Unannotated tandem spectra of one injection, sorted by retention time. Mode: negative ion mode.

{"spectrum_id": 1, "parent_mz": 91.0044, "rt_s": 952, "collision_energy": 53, "ms2": {"51.261": 100,"54.410": 73,"59.657": 75,"85.168": 93}}

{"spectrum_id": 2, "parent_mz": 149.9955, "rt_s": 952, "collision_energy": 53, "ms2": {"52.127": 79,"64.589": 75,"67.625": 89,"86.429": 94,"116.095": 93,"124.514": 92,"126.860": 92,"138.592": 100}}

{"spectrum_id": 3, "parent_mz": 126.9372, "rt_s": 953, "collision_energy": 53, "ms2": {"50.769": 12,"54.286": 12,"55.270": 13,"63.512": 15,"68.115": 13,"68.121": 13,"76.614": 16,"82.947": 100,"83.469": 15,"86.514": 17,"88.307": 15,"91.991": 29}}

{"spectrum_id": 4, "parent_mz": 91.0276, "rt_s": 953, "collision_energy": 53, "ms2": {"53.847": 75,"58.212": 82,"71.298": 100,"74.105": 94}}

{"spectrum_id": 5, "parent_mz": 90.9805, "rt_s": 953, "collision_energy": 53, "ms2": {"70.931": 100,"80.517": 84}}

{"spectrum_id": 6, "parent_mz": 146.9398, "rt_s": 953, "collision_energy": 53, "ms2": {"61.988": 100}}

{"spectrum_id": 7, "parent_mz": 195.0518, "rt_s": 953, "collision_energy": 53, "ms2": {"50.906": 25,"51.007": 28,"91.993": 100,"163.113": 37}}

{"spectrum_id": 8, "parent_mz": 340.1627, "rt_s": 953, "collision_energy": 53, "ms2": {"50.174": 50,"66.899": 54,"70.753": 54,"73.768": 60,"81.321": 56,"91.992": 100,"184.446": 68}}

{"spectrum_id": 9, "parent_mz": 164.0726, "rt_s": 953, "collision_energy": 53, "ms2": {"54.074": 67,"59.943": 75,"69.084": 83,"79.035": 90,"91.990": 100,"142.937": 83}}

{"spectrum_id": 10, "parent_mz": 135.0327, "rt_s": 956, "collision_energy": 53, "ms2": {"65.015": 47,"66.010": 16,"74.036": 9,"89.025": 31,"91.993": 16,"92.026": 100,"135.033": 69}}

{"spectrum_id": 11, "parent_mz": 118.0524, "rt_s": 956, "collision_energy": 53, "ms2": {"72.009": 53,"74.025": 100,"91.991": 76,"118.052": 52}}

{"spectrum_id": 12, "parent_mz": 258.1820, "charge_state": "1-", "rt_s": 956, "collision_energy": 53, "ms2": {"59.801": 65,"91.992": 73,"258.181": 100}}

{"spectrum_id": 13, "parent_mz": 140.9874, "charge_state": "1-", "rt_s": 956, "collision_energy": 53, "ms2": {"55.645": 77,"74.927": 75,"91.991": 100,"123.170": 99}}

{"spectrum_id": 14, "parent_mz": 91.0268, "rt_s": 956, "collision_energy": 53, "ms2": {"51.860": 68,"71.598": 81,"82.200": 92,"86.698": 100}}

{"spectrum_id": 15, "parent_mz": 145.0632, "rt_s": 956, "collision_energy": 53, "ms2": {"84.369": 19,"84.623": 18,"91.990": 100,"91.996": 28,"97.712": 21,"105.167": 17}}

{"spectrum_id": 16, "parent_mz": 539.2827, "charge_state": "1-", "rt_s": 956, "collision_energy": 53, "ms2": {"104.980": 65,"195.051": 90,"240.212": 68,"539.283": 100}}

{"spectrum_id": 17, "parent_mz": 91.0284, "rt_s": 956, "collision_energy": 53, "ms2": {"56.875": 100,"66.074": 81,"68.633": 79,"79.029": 97}}

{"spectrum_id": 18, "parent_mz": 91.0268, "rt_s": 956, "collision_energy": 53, "ms2": {"53.924": 86,"56.890": 88,"57.341": 82,"75.478": 100}}

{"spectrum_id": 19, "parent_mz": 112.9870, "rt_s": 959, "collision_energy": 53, "ms2": {"68.996": 100,"91.991": 3,"112.987": 3}}

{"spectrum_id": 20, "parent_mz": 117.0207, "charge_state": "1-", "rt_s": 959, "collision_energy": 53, "ms2": {"57.042": 11,"62.969": 9,"73.030": 100,"91.990": 22,"117.021": 16}}

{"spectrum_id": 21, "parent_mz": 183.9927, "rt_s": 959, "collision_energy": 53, "ms2": {"68.996": 100,"69.999": 52,"83.981": 8,"113.990": 21,"153.056": 9}}

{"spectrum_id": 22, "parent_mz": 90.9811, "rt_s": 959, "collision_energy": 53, "ms2": {"60.184": 83,"65.816": 100,"86.508": 89}}

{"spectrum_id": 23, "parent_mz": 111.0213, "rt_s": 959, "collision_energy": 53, "ms2": {"53.929": 38,"78.960": 58,"91.990": 50,"111.021": 100}}

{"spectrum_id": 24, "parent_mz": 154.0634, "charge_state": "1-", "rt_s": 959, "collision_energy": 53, "ms2": {"54.001": 26,"65.940": 32,"93.047": 100,"136.088": 33,"141.964": 38,"154.063": 85}}

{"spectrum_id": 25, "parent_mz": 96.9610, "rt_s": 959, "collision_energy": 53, "ms2": {"78.959": 52,"79.958": 39,"91.990": 8,"93.969": 4,"96.961": 100}}

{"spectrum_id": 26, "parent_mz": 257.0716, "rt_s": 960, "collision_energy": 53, "ms2": {"51.285": 81,"52.722": 83,"56.217": 83,"86.479": 87,"90.832": 86,"104.506": 86,"113.162": 86,"113.844": 100,"148.375": 86,"190.382": 89,"244.413": 90}}

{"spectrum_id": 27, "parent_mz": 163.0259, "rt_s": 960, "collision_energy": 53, "ms2": {"54.067": 70,"61.988": 94,"86.918": 92,"91.992": 100,"102.054": 83,"104.870": 89,"105.109": 82}}

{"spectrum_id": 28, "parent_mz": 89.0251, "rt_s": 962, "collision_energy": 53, "ms2": {"71.014": 3,"89.025": 100}}

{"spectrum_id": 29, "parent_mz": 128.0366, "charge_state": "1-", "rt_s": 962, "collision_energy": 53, "ms2": {"68.010": 5,"91.991": 7,"100.052": 4,"128.037": 100}}

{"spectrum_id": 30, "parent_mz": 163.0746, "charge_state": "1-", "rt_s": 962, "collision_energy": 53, "ms2": {"61.988": 21,"72.034": 44,"75.013": 23,"87.054": 21,"100.058": 100,"103.943": 25,"163.075": 85}}

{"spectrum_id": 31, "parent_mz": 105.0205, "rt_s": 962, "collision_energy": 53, "ms2": {"54.976": 18,"59.014": 100,"89.866": 22,"91.991": 39}}

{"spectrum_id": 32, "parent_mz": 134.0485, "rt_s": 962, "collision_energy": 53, "ms2": {"91.993": 16,"92.026": 29,"107.038": 39,"107.144": 12,"134.049": 100}}

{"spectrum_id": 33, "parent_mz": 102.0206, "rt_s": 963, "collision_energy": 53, "ms2": {"50.945": 58,"75.930": 67,"91.989": 100,"102.021": 95}}

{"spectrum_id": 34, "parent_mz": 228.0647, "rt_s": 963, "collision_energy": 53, "ms2": {"54.523": 45,"61.036": 38,"63.237": 32,"78.960": 100,"140.706": 47,"146.211": 47}}

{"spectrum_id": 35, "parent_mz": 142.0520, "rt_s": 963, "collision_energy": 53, "ms2": {"53.471": 67,"60.774": 76,"83.766": 78,"107.704": 81,"111.231": 97,"114.025": 83,"123.208": 85,"124.460": 100,"131.926": 98,"137.048": 86}}

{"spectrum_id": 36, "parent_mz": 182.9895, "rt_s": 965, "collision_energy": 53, "ms2": {"68.996": 100,"112.987": 24}}

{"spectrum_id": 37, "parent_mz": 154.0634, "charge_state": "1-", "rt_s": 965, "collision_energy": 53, "ms2": {"55.056": 19,"91.989": 46,"91.994": 29,"93.047": 38,"94.050": 100,"126.977": 21,"138.041": 30}}

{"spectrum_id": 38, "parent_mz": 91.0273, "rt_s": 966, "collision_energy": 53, "ms2": {"57.530": 98,"70.007": 100}}

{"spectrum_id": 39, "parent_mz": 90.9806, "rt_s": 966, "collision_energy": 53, "ms2": {"58.000": 84,"67.942": 86,"77.086": 100,"87.005": 90}}

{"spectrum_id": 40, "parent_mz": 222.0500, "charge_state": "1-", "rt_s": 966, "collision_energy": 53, "ms2": {"64.968": 31,"81.046": 31,"91.988": 39,"91.993": 66,"93.047": 81,"101.103": 32,"154.064": 100}}

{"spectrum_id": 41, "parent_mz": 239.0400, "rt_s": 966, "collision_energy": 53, "ms2": {"61.988": 100,"91.988": 28,"91.993": 22,"93.047": 30,"107.128": 19,"110.977": 20,"138.848": 21,"201.099": 20,"220.191": 20}}

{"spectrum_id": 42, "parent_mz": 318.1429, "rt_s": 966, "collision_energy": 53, "ms2": {"66.272": 50,"72.466": 52,"73.629": 50,"91.989": 100,"91.994": 90,"100.058": 78,"244.620": 63}}

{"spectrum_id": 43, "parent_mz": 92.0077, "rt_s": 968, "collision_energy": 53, "ms2": {"64.809": 94,"79.418": 100}}

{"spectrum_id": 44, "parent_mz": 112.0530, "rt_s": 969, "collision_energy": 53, "ms2": {"54.982": 2,"74.884": 3,"91.991": 9,"112.053": 100}}

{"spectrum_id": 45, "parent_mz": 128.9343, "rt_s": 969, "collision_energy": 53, "ms2": {"63.084": 28,"84.944": 100,"91.990": 49,"99.876": 31}}

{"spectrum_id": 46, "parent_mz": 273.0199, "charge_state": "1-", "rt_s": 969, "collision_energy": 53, "ms2": {"57.603": 19,"68.996": 100,"89.025": 28,"205.309": 22,"224.372": 23,"237.312": 23}}

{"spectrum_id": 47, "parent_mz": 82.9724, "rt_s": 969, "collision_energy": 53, "ms2": {"62.995": 100}}

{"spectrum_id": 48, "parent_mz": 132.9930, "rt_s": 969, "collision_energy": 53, "ms2": {"68.996": 32,"71.014": 77,"72.993": 34,"115.005": 100}}

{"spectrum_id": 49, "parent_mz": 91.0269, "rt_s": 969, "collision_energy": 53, "ms2": {"55.619": 80,"55.906": 100,"56.260": 79,"64.933": 92,"66.983": 98}}

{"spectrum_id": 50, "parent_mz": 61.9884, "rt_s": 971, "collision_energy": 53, "ms2": {"61.988": 100}}

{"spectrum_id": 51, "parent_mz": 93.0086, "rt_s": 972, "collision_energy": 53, "ms2": {"84.940": 100,"90.819": 85}}

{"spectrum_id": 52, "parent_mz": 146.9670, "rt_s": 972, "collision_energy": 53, "ms2": {"61.988": 100,"62.549": 2,"71.895": 2,"78.427": 2,"122.360": 2}}

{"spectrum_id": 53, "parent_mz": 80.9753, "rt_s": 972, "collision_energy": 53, "ms2": {"53.083": 100,"58.582": 87,"71.244": 93,"77.967": 90}}

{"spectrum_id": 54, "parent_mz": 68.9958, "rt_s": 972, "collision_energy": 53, "ms2": {"53.063": 88,"61.238": 100,"67.080": 94}}

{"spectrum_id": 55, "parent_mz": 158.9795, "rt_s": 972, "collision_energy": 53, "ms2": {"54.935": 53,"57.040": 42,"91.992": 100,"102.990": 76,"130.985": 98}}

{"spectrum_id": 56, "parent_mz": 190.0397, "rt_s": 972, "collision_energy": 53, "ms2": {"51.253": 51,"75.247": 64,"75.780": 54,"93.047": 100,"99.148": 52,"154.064": 74}}

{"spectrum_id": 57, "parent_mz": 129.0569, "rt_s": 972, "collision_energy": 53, "ms2": {"60.893": 29,"84.944": 100,"91.990": 55,"91.996": 39}}

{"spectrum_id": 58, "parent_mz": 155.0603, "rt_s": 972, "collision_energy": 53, "ms2": {"67.030": 32,"81.042": 42,"93.047": 40,"94.050": 100,"138.041": 60}}

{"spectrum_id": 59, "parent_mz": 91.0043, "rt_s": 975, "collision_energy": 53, "ms2": {"55.072": 86,"55.283": 76,"58.699": 81,"70.204": 100,"72.444": 95}}

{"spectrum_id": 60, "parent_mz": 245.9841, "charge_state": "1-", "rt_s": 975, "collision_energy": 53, "ms2": {"51.191": 2,"61.988": 100,"70.694": 2,"86.699": 2,"91.991": 2,"199.385": 2,"234.544": 2}}

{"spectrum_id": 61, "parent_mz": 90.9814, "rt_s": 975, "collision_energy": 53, "ms2": {"54.749": 99,"74.393": 100,"82.010": 95}}

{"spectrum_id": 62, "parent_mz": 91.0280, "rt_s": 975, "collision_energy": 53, "ms2": {"58.988": 100,"60.621": 80,"74.013": 80}}

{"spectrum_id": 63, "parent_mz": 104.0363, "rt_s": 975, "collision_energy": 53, "ms2": {"55.273": 48,"72.009": 74,"74.025": 100,"74.226": 66,"101.320": 54,"104.036": 73}}

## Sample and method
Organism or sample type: Mus musculus
Acquired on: Thermo Q Exactive Orbitrap
Study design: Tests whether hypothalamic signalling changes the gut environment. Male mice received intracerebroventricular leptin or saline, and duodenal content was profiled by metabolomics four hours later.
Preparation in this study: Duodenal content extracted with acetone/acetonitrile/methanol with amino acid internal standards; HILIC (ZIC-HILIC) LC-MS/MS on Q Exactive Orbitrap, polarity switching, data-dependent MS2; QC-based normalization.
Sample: material: duodenum intestinal content; time: 4 h after injection; treatment: vehicle (saline); sample source: Intestinal content
Project: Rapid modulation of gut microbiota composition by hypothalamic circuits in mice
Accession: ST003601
